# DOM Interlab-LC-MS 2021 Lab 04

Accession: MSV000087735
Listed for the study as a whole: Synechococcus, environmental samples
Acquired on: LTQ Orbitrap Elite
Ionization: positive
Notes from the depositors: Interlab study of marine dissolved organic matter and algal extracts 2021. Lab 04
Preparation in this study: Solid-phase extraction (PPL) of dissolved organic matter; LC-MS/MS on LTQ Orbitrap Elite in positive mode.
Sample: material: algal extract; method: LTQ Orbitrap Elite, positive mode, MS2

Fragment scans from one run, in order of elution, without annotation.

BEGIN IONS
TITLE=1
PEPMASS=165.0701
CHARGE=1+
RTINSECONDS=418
54.0020 4
105.1252 5
109.9345 5
125.0003 6
126.1511 5
130.0210 5
137.0960 18
147.8896 5
155.1428 6
165.0709 100
END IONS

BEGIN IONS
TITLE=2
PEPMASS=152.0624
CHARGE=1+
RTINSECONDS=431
50.9477 89
78.0221 85
125.8939 88
125.9576 100
END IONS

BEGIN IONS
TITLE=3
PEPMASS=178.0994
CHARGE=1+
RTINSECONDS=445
82.0282 7
97.1015 17
118.0958 6
124.1517 5
125.0959 7
142.1238 15
178.0999 100
END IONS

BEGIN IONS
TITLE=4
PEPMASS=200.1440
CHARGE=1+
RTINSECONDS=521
56.9180 5
65.0135 5
70.9078 6
78.9442 5
105.0564 5
127.9179 6
140.9228 6
173.9198 6
200.1443 100
END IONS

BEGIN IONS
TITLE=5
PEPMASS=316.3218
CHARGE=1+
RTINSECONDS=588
63.0125 4
67.8990 3
104.9293 5
106.0869 13
114.9649 4
139.9779 4
142.8703 4
143.0088 4
154.0189 5
211.0046 4
277.3078 4
294.9071 4
316.3215 100
END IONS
